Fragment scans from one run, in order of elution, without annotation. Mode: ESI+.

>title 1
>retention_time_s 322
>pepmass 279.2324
67.056 : 8 | 79.054 : 13 | 81.071 : 31 | 91.054 : 6
93.070 : 18 | 95.086 : 33 | 97.065 : 7 | 105.069 : 24
107.086 : 18 | 109.102 : 15 | 119.085 : 9 | 120.082 : 12
121.102 : 24 | 123.081 : 9 | 123.118 : 6 | 125.060 : 8
125.095 : 5 | 131.086 : 15 | 133.101 : 10 | 135.079 : 5
135.117 : 19 | 145.099 : 6 | 147.115 : 8 | 149.097 : 9
149.134 : 10 | 151.112 : 5 | 159.117 : 7 | 173.134 : 5
183.117 : 5 | 189.043 : 6 | 219.059 : 5 | 220.147 : 5
224.125 : 9 | 235.218 : 5 | 277.178 : 100 | 279.234 : 8

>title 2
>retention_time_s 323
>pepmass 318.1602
81.068 : 6 | 83.087 : 6 | 93.071 : 9 | 95.085 : 6
105.034 : 13 | 105.069 : 4 | 106.040 : 6 | 107.084 : 4
109.099 : 5 | 119.087 : 5 | 120.081 : 5 | 121.093 : 5
126.093 : 5 | 131.086 : 5 | 135.115 : 5 | 136.118 : 6
137.060 : 9 | 138.091 : 10 | 139.112 : 6 | 147.078 : 5
149.061 : 27 | 150.063 : 22 | 152.037 : 4 | 180.102 : 100
181.104 : 9 | 198.082 : 5 | 206.049 : 24 | 217.075 : 5
224.060 : 32 | 227.062 : 5 | 229.074 : 5 | 234.226 : 5
240.053 : 5 | 242.071 : 41 | 243.072 : 7 | 245.068 : 5

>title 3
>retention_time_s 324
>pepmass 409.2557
93.069 : 3 | 95.087 : 5 | 105.070 : 4 | 107.087 : 7
119.086 : 4 | 121.101 : 3 | 122.095 : 5 | 123.082 : 4
125.097 : 3 | 133.101 : 4 | 135.118 : 4 | 145.101 : 5
147.119 : 4 | 149.098 : 3 | 151.077 : 3 | 157.102 : 4
159.117 : 4 | 173.132 : 3 | 189.128 : 4 | 195.121 : 4
245.067 : 3 | 247.083 : 3 | 249.146 : 10 | 250.146 : 3
263.083 : 3 | 349.163 : 3 | 353.197 : 6 | 367.178 : 5
371.207 : 5 | 385.191 : 8 | 406.233 : 3 | 406.266 : 5
406.296 : 6 | 407.240 : 45 | 407.327 : 8 | 409.257 : 100

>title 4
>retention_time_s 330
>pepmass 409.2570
83.086 : 1 | 93.069 : 1 | 95.085 : 2 | 97.101 : 2
107.084 : 2 | 109.066 : 1 | 109.101 : 3 | 111.080 : 1
121.065 : 1 | 123.116 : 1 | 131.085 : 1 | 133.103 : 2
135.079 : 2 | 147.117 : 1 | 151.110 : 2 | 159.117 : 2
209.117 : 1 | 229.079 : 1 | 245.072 : 2 | 245.104 : 2
249.147 : 2 | 269.135 : 4 | 281.226 : 1 | 285.101 : 1
295.153 : 1 | 351.172 : 1 | 353.202 : 3 | 367.176 : 1
371.219 : 1 | 385.189 : 3 | 389.229 : 1 | 389.313 : 1
406.302 : 2 | 406.332 : 2 | 407.238 : 12 | 409.257 : 100

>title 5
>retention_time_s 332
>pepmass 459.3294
83.086 : 1 | 95.085 : 1 | 97.101 : 1 | 109.103 : 1
121.100 : 1 | 125.095 : 1 | 133.102 : 1 | 135.080 : 1
145.100 : 1 | 147.117 : 1 | 149.060 : 1 | 149.096 : 1
151.076 : 1 | 180.102 : 1 | 189.126 : 1 | 191.108 : 1
227.061 : 1 | 233.079 : 1 | 245.072 : 1 | 247.091 : 1
261.107 : 1 | 262.253 : 1 | 263.086 : 1 | 324.248 : 1
389.221 : 1 | 394.295 : 1 | 406.297 : 1 | 424.311 : 1
427.265 : 1 | 441.319 : 1 | 442.319 : 1 | 456.271 : 2
456.364 : 2 | 457.259 : 5 | 457.320 : 14 | 459.330 : 100

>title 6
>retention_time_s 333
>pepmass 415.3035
81.071 : 2 | 95.086 : 2 | 107.086 : 2 | 109.101 : 3
119.085 : 5 | 121.065 : 2 | 121.101 : 3 | 125.095 : 2
133.102 : 2 | 135.117 : 2 | 145.101 : 4 | 147.117 : 4
149.133 : 3 | 159.117 : 3 | 161.133 : 4 | 163.114 : 2
169.101 : 2 | 173.135 : 2 | 180.101 : 2 | 197.133 : 2
199.147 : 2 | 201.161 : 2 | 209.126 : 2 | 211.147 : 4
227.181 : 2 | 245.072 : 2 | 251.181 : 3 | 255.209 : 2
263.081 : 2 | 271.208 : 2 | 281.227 : 2 | 353.205 : 2
381.314 : 4 | 399.327 : 2 | 413.286 : 13 | 415.304 : 100

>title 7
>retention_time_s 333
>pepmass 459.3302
83.086 : 1 | 95.085 : 1 | 107.087 : 1 | 109.102 : 1
119.088 : 1 | 121.101 : 1 | 123.080 : 1 | 125.095 : 2
133.099 : 1 | 135.116 : 1 | 145.101 : 1 | 147.118 : 1
149.097 : 2 | 158.093 : 1 | 161.097 : 1 | 161.133 : 1
165.091 : 1 | 187.145 : 1 | 227.128 : 1 | 233.078 : 1
245.073 : 1 | 245.141 : 1 | 261.108 : 1 | 263.079 : 1
380.316 : 1 | 394.296 : 1 | 424.307 : 2 | 441.316 : 1
442.315 : 1 | 444.314 : 1 | 456.266 : 2 | 456.309 : 1
457.259 : 4 | 457.320 : 13 | 457.377 : 4 | 459.330 : 100

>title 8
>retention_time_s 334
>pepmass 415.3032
93.070 : 2 | 95.084 : 2 | 105.070 : 3 | 107.087 : 4
109.100 : 5 | 119.085 : 3 | 121.102 : 2 | 125.096 : 3
131.085 : 2 | 133.101 : 2 | 135.117 : 3 | 143.087 : 2
145.101 : 4 | 147.116 : 3 | 149.132 : 2 | 159.118 : 4
161.135 : 3 | 171.113 : 2 | 183.109 : 2 | 199.147 : 3
201.163 : 3 | 209.126 : 2 | 211.146 : 5 | 245.070 : 3
251.180 : 3 | 253.193 : 2 | 255.211 : 2 | 271.203 : 2
335.193 : 2 | 353.200 : 2 | 371.208 : 2 | 381.315 : 6
382.315 : 2 | 399.322 : 2 | 413.287 : 21 | 415.304 : 100

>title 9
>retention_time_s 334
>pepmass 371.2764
93.069 : 3 | 95.086 : 3 | 105.072 : 2 | 107.086 : 4
109.064 : 3 | 109.101 : 6 | 119.086 : 3 | 121.102 : 3
123.081 : 4 | 125.097 : 3 | 132.012 : 5 | 133.101 : 4
135.117 : 6 | 145.103 : 3 | 147.044 : 12 | 147.115 : 5
149.060 : 6 | 149.132 : 3 | 155.109 : 3 | 157.099 : 3
163.148 : 2 | 183.113 : 2 | 201.161 : 3 | 229.145 : 4
245.070 : 2 | 247.085 : 3 | 263.081 : 5 | 301.170 : 3
312.200 : 4 | 319.142 : 4 | 335.189 : 4 | 353.199 : 5
361.223 : 2 | 369.198 : 4 | 369.263 : 18 | 371.277 : 100

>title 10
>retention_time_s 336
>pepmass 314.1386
81.072 : 9 | 83.086 : 4 | 93.071 : 7 | 95.086 : 10
97.102 : 6 | 105.034 : 49 | 105.070 : 4 | 107.087 : 9
109.101 : 4 | 119.085 : 6 | 121.066 : 4 | 121.101 : 9
123.117 : 4 | 125.098 : 6 | 133.102 : 6 | 135.117 : 4
145.099 : 4 | 147.115 : 9 | 149.060 : 100 | 149.096 : 4
150.063 : 14 | 159.117 : 5 | 171.037 : 7 | 189.044 : 8
195.032 : 6 | 201.046 : 4 | 207.054 : 4 | 209.050 : 7
213.045 : 11 | 217.074 : 5 | 227.057 : 18 | 231.053 : 21
245.069 : 38 | 249.063 : 14 | 263.080 : 24 | 301.094 : 5

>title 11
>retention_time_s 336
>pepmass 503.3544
95.087 : 1 | 107.086 : 1 | 109.100 : 1 | 121.100 : 1
125.096 : 1 | 133.101 : 1 | 149.095 : 1 | 149.132 : 1
151.113 : 1 | 173.133 : 1 | 180.103 : 3 | 208.132 : 2
233.079 : 1 | 245.072 : 1 | 261.110 : 5 | 262.115 : 1
263.078 : 1 | 265.140 : 1 | 267.157 : 2 | 315.161 : 1
317.173 : 1 | 333.200 : 1 | 353.200 : 1 | 431.266 : 1
432.268 : 1 | 447.240 : 1 | 461.247 : 1 | 465.256 : 1
500.184 : 1 | 500.264 : 1 | 500.305 : 1 | 500.372 : 1
501.208 : 2 | 501.285 : 11 | 501.338 : 15 | 503.356 : 100

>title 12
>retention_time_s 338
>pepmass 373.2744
95.086 : 14 | 105.034 : 10 | 105.069 : 15 | 107.085 : 22
109.100 : 14 | 119.086 : 13 | 121.102 : 14 | 132.012 : 16
133.101 : 17 | 135.118 : 22 | 145.102 : 65 | 147.117 : 30
149.060 : 26 | 149.133 : 22 | 157.102 : 10 | 159.117 : 25
161.132 : 18 | 173.131 : 13 | 185.132 : 10 | 191.071 : 11
197.135 : 9 | 199.148 : 23 | 201.164 : 18 | 213.165 : 18
215.179 : 18 | 227.181 : 14 | 247.087 : 13 | 309.258 : 56
312.199 : 10 | 337.251 : 12 | 351.185 : 9 | 353.200 : 12
355.264 : 36 | 371.182 : 14 | 371.210 : 20 | 371.278 : 100

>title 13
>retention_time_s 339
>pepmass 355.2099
81.071 : 8 | 93.069 : 6 | 95.085 : 10 | 105.071 : 11
107.085 : 10 | 109.103 : 11 | 119.085 : 12 | 121.101 : 9
133.100 : 7 | 135.117 : 8 | 145.102 : 41 | 146.104 : 6
147.041 : 6 | 147.116 : 16 | 149.062 : 12 | 149.133 : 19
159.117 : 11 | 161.132 : 9 | 163.110 : 6 | 191.067 : 10
199.149 : 14 | 201.164 : 11 | 209.078 : 12 | 213.164 : 10
215.178 : 8 | 227.177 : 9 | 237.149 : 6 | 245.070 : 8
245.154 : 7 | 259.167 : 9 | 309.257 : 64 | 310.264 : 11
335.192 : 6 | 337.253 : 9 | 353.227 : 19 | 355.209 : 100

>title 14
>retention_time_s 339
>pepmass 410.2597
105.071 : 7 | 107.087 : 9 | 109.101 : 11 | 119.087 : 8
121.101 : 8 | 131.086 : 9 | 133.101 : 10 | 135.081 : 6
145.102 : 38 | 147.118 : 14 | 149.096 : 5 | 149.133 : 13
159.118 : 14 | 161.131 : 10 | 163.148 : 7 | 185.131 : 6
187.147 : 6 | 199.147 : 18 | 201.163 : 12 | 213.166 : 7
215.179 : 18 | 227.178 : 6 | 245.155 : 9 | 259.169 : 8
309.259 : 100 | 310.264 : 23 | 319.242 : 7 | 337.254 : 25
355.264 : 82 | 356.268 : 17 | 373.277 : 16 | 374.279 : 8
392.249 : 6 | 407.243 : 13 | 408.245 : 9 | 410.259 : 9

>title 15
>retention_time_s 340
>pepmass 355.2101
81.070 : 14 | 91.054 : 6 | 93.069 : 9 | 95.086 : 12
105.033 : 11 | 107.086 : 14 | 109.101 : 7 | 119.084 : 10
121.101 : 12 | 125.097 : 6 | 133.064 : 6 | 133.103 : 8
135.118 : 6 | 143.085 : 8 | 145.101 : 29 | 147.045 : 11
147.117 : 16 | 149.060 : 12 | 149.132 : 9 | 159.116 : 14
161.131 : 12 | 163.113 : 8 | 191.065 : 15 | 199.149 : 6
201.163 : 6 | 209.074 : 10 | 215.025 : 6 | 245.070 : 7
259.124 : 6 | 262.217 : 10 | 308.221 : 10 | 309.258 : 33
310.261 : 7 | 353.202 : 17 | 353.275 : 11 | 355.211 : 100

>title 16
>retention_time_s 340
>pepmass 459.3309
95.085 : 1 | 97.101 : 2 | 105.036 : 1 | 107.085 : 3
109.102 : 2 | 121.102 : 2 | 125.096 : 4 | 133.101 : 2
135.080 : 1 | 147.118 : 1 | 149.096 : 2 | 151.110 : 1
153.091 : 1 | 159.119 : 1 | 161.131 : 1 | 163.114 : 1
171.102 : 2 | 189.113 : 2 | 217.142 : 1 | 227.127 : 4
245.071 : 1 | 245.136 : 3 | 249.111 : 2 | 251.129 : 1
263.083 : 2 | 273.175 : 2 | 439.327 : 1 | 443.268 : 2
444.333 : 1 | 445.227 : 1 | 449.270 : 1 | 449.785 : 1
456.266 : 3 | 457.260 : 6 | 457.318 : 29 | 459.331 : 100

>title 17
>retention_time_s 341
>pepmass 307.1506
91.054 : 7 | 93.071 : 6 | 95.087 : 8 | 97.102 : 6
105.068 : 9 | 107.084 : 16 | 109.099 : 6 | 119.085 : 8
121.102 : 6 | 123.082 : 7 | 125.094 : 13 | 133.099 : 6
145.103 : 8 | 148.075 : 6 | 149.096 : 6 | 165.029 : 6
171.030 : 9 | 171.103 : 6 | 189.043 : 22 | 199.063 : 12
209.049 : 15 | 215.060 : 6 | 217.074 : 20 | 224.205 : 8
227.059 : 51 | 229.075 : 6 | 235.086 : 13 | 238.216 : 33
239.221 : 6 | 245.070 : 100 | 246.074 : 10 | 246.157 : 16
259.084 : 9 | 263.081 : 60 | 288.197 : 7 | 301.096 : 9

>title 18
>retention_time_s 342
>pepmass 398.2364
81.072 : 14 | 91.054 : 12 | 93.070 : 12 | 95.086 : 20
105.071 : 20 | 107.085 : 23 | 119.086 : 31 | 121.102 : 13
131.084 : 16 | 132.012 : 96 | 133.102 : 23 | 135.117 : 13
146.027 : 14 | 159.116 : 15 | 161.133 : 15 | 163.148 : 14
187.134 : 16 | 189.163 : 20 | 201.166 : 15 | 211.094 : 20
245.074 : 12 | 263.079 : 15 | 264.180 : 33 | 306.193 : 12
310.184 : 100 | 311.189 : 13 | 335.191 : 23 | 351.187 : 13
352.232 : 60 | 353.204 : 29 | 371.210 : 28 | 381.318 : 25
395.241 : 15 | 396.216 : 13 | 396.243 : 16 | 398.233 : 52

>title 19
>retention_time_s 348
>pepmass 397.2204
95.086 : 10 | 105.069 : 8 | 107.085 : 8 | 109.101 : 8
121.100 : 9 | 133.101 : 8 | 135.119 : 10 | 137.058 : 10
145.102 : 8 | 147.117 : 10 | 149.096 : 7 | 161.134 : 8
163.112 : 7 | 171.057 : 7 | 197.078 : 7 | 201.146 : 8
209.118 : 13 | 229.076 : 10 | 231.088 : 11 | 245.073 : 11
247.085 : 24 | 253.108 : 7 | 261.101 : 12 | 263.079 : 17
278.210 : 7 | 321.290 : 7 | 324.254 : 7 | 335.200 : 10
351.187 : 9 | 353.203 : 32 | 367.184 : 8 | 369.198 : 24
371.212 : 31 | 395.206 : 9 | 395.243 : 34 | 397.223 : 100

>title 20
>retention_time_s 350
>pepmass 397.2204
81.071 : 6 | 93.069 : 6 | 95.083 : 5 | 107.083 : 5
109.102 : 8 | 121.101 : 7 | 132.010 : 5 | 133.101 : 5
137.061 : 7 | 137.097 : 6 | 145.104 : 6 | 147.117 : 6
159.117 : 7 | 175.148 : 6 | 209.119 : 9 | 211.065 : 6
217.075 : 8 | 229.073 : 8 | 231.091 : 7 | 245.072 : 8
247.087 : 16 | 255.209 : 6 | 259.085 : 8 | 261.099 : 8
273.107 : 5 | 278.210 : 7 | 335.151 : 7 | 335.193 : 5
351.188 : 13 | 353.200 : 30 | 369.197 : 20 | 371.213 : 20
394.262 : 5 | 395.166 : 7 | 395.241 : 29 | 397.221 : 100

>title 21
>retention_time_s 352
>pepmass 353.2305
93.074 : 7 | 95.085 : 11 | 97.067 : 5 | 100.113 : 6
105.070 : 11 | 107.088 : 12 | 109.101 : 8 | 119.086 : 8
121.101 : 6 | 125.097 : 8 | 131.086 : 8 | 133.103 : 8
135.119 : 7 | 145.102 : 6 | 147.116 : 6 | 151.111 : 7
157.102 : 5 | 161.100 : 7 | 161.134 : 5 | 172.132 : 8
205.120 : 10 | 211.101 : 6 | 217.072 : 11 | 231.088 : 6
237.153 : 5 | 241.076 : 6 | 247.087 : 11 | 259.083 : 6
259.208 : 9 | 291.113 : 6 | 291.194 : 8 | 307.275 : 6
335.194 : 14 | 351.215 : 100 | 351.300 : 22 | 353.229 : 51

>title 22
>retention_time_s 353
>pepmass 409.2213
81.070 : 5 | 93.071 : 5 | 95.087 : 12 | 105.070 : 5
109.101 : 6 | 112.076 : 6 | 117.071 : 5 | 123.082 : 6
123.118 : 5 | 127.112 : 5 | 133.100 : 5 | 141.064 : 4
147.116 : 7 | 149.095 : 4 | 163.074 : 5 | 197.190 : 5
201.150 : 17 | 209.079 : 58 | 210.083 : 5 | 231.056 : 6
245.069 : 8 | 247.084 : 5 | 249.067 : 4 | 249.145 : 24
265.105 : 10 | 353.202 : 5 | 371.217 : 5 | 389.227 : 5
406.232 : 8 | 406.298 : 5 | 406.382 : 10 | 407.201 : 13
407.241 : 44 | 407.277 : 15 | 407.331 : 6 | 409.221 : 100

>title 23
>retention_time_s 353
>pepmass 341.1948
81.071 : 8 | 95.084 : 6 | 96.088 : 6 | 97.066 : 7
105.034 : 57 | 107.087 : 5 | 109.064 : 6 | 109.099 : 6
119.087 : 13 | 133.101 : 9 | 135.117 : 8 | 139.112 : 7
145.100 : 7 | 147.118 : 7 | 149.063 : 5 | 155.107 : 7
157.020 : 5 | 159.116 : 6 | 163.076 : 39 | 215.025 : 6
215.062 : 6 | 217.072 : 6 | 229.074 : 6 | 241.077 : 6
245.069 : 10 | 247.086 : 6 | 263.084 : 6 | 269.138 : 12
285.130 : 16 | 317.159 : 11 | 339.111 : 6 | 339.183 : 5
339.215 : 12 | 339.252 : 23 | 339.300 : 7 | 341.195 : 100

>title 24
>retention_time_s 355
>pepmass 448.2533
86.006 : 10 | 91.054 : 13 | 95.086 : 25 | 105.070 : 16
107.086 : 13 | 109.102 : 13 | 116.073 : 14 | 117.069 : 11
119.086 : 11 | 129.071 : 11 | 131.085 : 22 | 132.012 : 100
135.115 : 12 | 143.084 : 16 | 145.100 : 18 | 146.027 : 14
147.117 : 17 | 157.100 : 12 | 159.117 : 12 | 169.102 : 10
171.117 : 11 | 175.150 : 9 | 192.032 : 11 | 249.146 : 10
263.083 : 10 | 306.281 : 15 | 342.222 : 13 | 371.210 : 10
388.232 : 38 | 389.228 : 16 | 402.248 : 36 | 403.252 : 10
445.259 : 34 | 445.306 : 37 | 446.259 : 14 | 446.326 : 34

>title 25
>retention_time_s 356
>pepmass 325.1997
77.040 : 4 | 81.072 : 3 | 93.070 : 3 | 95.049 : 5
95.086 : 10 | 105.034 : 100 | 105.069 : 4 | 106.036 : 4
109.063 : 3 | 109.103 : 6 | 119.085 : 3 | 121.102 : 5
129.069 : 3 | 133.100 : 3 | 135.081 : 4 | 135.119 : 3
145.100 : 4 | 149.060 : 96 | 150.063 : 7 | 163.029 : 5
179.000 : 5 | 181.036 : 6 | 197.013 : 10 | 199.046 : 13
201.049 : 3 | 207.053 : 8 | 215.023 : 15 | 225.059 : 7
226.065 : 3 | 251.078 : 3 | 259.170 : 3 | 285.064 : 5
303.072 : 6 | 305.072 : 3 | 307.187 : 3 | 323.182 : 4

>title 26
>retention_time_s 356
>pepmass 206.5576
77.040 : 17 | 95.050 : 14 | 105.035 : 100 | 106.038 : 8
117.001 : 8 | 147.985 : 3 | 160.991 : 28 | 161.995 : 3
179.002 : 49 | 184.005 : 3 | 197.013 : 95 | 198.014 : 6
199.041 : 3

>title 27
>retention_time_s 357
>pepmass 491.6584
105.034 : 42 | 106.037 : 3 | 149.060 : 65 | 150.063 : 7
160.991 : 3 | 179.002 : 5 | 197.013 : 8 | 215.023 : 10
249.044 : 2 | 267.055 : 7 | 273.079 : 3 | 285.065 : 8
334.098 : 100 | 335.101 : 13 | 336.095 : 2 | 345.066 : 4
371.082 : 14 | 372.085 : 3 | 389.092 : 9 | 390.095 : 2
475.109 : 34 | 476.112 : 10 | 477.114 : 2

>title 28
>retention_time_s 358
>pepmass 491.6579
105.034 : 44 | 106.037 : 4 | 149.060 : 67 | 150.063 : 7
160.991 : 3 | 179.002 : 5 | 197.013 : 8 | 215.023 : 10
249.044 : 2 | 267.055 : 8 | 273.079 : 3 | 285.066 : 9
334.098 : 100 | 335.101 : 14 | 336.095 : 2 | 345.066 : 4
371.082 : 15 | 372.085 : 3 | 389.092 : 10 | 475.109 : 35
476.112 : 10 | 477.114 : 2

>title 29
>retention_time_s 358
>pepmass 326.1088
95.050 : 4 | 105.034 : 90 | 106.038 : 5 | 109.102 : 3
133.100 : 2 | 149.060 : 100 | 150.063 : 7 | 163.024 : 2
181.038 : 7 | 199.045 : 21 | 200.048 : 4 | 201.044 : 2
207.051 : 4 | 225.061 : 7 | 303.070 : 6

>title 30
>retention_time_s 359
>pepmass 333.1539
105.034 : 36 | 106.037 : 3 | 149.060 : 100 | 150.063 : 12
179.002 : 4 | 197.013 : 6 | 215.023 : 8

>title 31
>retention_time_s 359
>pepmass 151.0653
77.040 : 27 | 78.043 : 3 | 95.050 : 31 | 96.053 : 3
105.036 : 100 | 106.039 : 15 | 149.060 : 16

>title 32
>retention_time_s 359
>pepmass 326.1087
81.069 : 3 | 95.050 : 5 | 105.034 : 80 | 106.038 : 6
149.060 : 100 | 150.064 : 6 | 163.024 : 3 | 181.035 : 6
199.046 : 15 | 200.047 : 2 | 207.052 : 3 | 225.062 : 9
251.077 : 2 | 303.073 : 5

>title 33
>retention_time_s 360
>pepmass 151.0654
77.040 : 26 | 78.043 : 2 | 95.050 : 29 | 96.053 : 3
105.036 : 100 | 106.039 : 15 | 149.060 : 16

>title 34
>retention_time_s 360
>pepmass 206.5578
77.041 : 14 | 95.049 : 22 | 105.034 : 94 | 106.036 : 8
117.000 : 9 | 160.991 : 35 | 179.004 : 51 | 197.013 : 100

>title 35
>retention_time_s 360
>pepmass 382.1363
81.071 : 4 | 93.070 : 4 | 95.088 : 5 | 105.035 : 7
105.068 : 4 | 107.085 : 6 | 109.100 : 7 | 119.087 : 5
125.099 : 4 | 133.100 : 9 | 135.081 : 4 | 135.117 : 3
145.103 : 5 | 147.118 : 6 | 149.061 : 11 | 151.113 : 4
152.104 : 5 | 159.118 : 7 | 161.132 : 7 | 163.147 : 3
165.092 : 31 | 166.122 : 6 | 175.150 : 3 | 187.149 : 3
193.123 : 38 | 203.179 : 4 | 210.185 : 10 | 215.181 : 4
224.202 : 4 | 229.196 : 3 | 291.199 : 9 | 365.323 : 4
379.246 : 5 | 379.331 : 4 | 380.245 : 3 | 382.136 : 100

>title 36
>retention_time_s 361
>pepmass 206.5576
77.040 : 11 | 95.051 : 13 | 105.035 : 92 | 106.038 : 6
107.051 : 5 | 117.001 : 9 | 160.991 : 36 | 165.994 : 4
179.003 : 59 | 197.012 : 100 | 198.016 : 7

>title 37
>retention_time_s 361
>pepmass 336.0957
77.040 : 4 | 95.049 : 6 | 105.034 : 100 | 106.038 : 10
149.060 : 88 | 150.064 : 17 | 151.066 : 5 | 160.992 : 13
179.002 : 28 | 197.013 : 47 | 198.016 : 3 | 215.023 : 65
216.027 : 5 | 233.034 : 4 | 249.044 : 2 | 267.055 : 8
285.065 : 9

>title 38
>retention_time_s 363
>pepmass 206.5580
56.969 : 8 | 77.039 : 9 | 81.070 : 7 | 84.960 : 7
91.055 : 8 | 95.051 : 28 | 105.034 : 100 | 106.038 : 9
109.103 : 6 | 110.976 : 6 | 117.002 : 13 | 123.080 : 8
133.017 : 6 | 147.085 : 11 | 157.014 : 8 | 160.992 : 39
165.993 : 7 | 175.028 : 6 | 179.003 : 50 | 187.068 : 8
197.013 : 81 | 198.018 : 7 | 199.044 : 8

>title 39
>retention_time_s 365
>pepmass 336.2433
81.070 : 20 | 83.087 : 14 | 95.086 : 21 | 105.034 : 100
107.086 : 12 | 109.101 : 18 | 119.085 : 21 | 121.101 : 20
123.117 : 17 | 133.101 : 12 | 135.116 : 16 | 147.117 : 17
149.060 : 79 | 150.064 : 22 | 151.070 : 15 | 160.043 : 27
173.049 : 14 | 179.003 : 12 | 186.058 : 38 | 189.043 : 18
190.032 : 28 | 197.014 : 41 | 199.063 : 13 | 215.023 : 46
217.074 : 18 | 227.060 : 22 | 229.072 : 20 | 231.093 : 20
245.071 : 30 | 247.087 : 40 | 261.104 : 16 | 263.080 : 22
265.131 : 18 | 267.056 : 15 | 273.139 : 13 | 285.065 : 13

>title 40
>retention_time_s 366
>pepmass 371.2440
81.072 : 11 | 83.086 : 26 | 93.068 : 13 | 97.102 : 61
98.104 : 9 | 105.035 : 23 | 105.069 : 12 | 107.086 : 28
109.100 : 19 | 111.080 : 10 | 121.100 : 15 | 125.096 : 100
127.112 : 30 | 135.082 : 9 | 135.118 : 10 | 143.106 : 13
149.060 : 25 | 153.091 : 10 | 165.130 : 9 | 171.101 : 26
189.114 : 30 | 209.047 : 10 | 215.023 : 9 | 227.061 : 23
227.128 : 11 | 229.079 : 8 | 245.070 : 71 | 246.075 : 9
247.085 : 12 | 259.088 : 9 | 263.079 : 53 | 264.082 : 9
301.100 : 14 | 319.105 : 23 | 369.194 : 10 | 369.261 : 50

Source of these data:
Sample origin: Homo sapiens
Mass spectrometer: impact
Study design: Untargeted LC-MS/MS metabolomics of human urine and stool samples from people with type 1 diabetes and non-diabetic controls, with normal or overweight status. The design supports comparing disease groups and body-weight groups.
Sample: method: C18 RP-UHPLC, positive mode, Bruker Maxis Impact; material: Stool
Dataset: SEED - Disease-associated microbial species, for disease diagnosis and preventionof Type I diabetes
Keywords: SEED Grants, GNPS, Metabolomics, Type 1 Diabetes
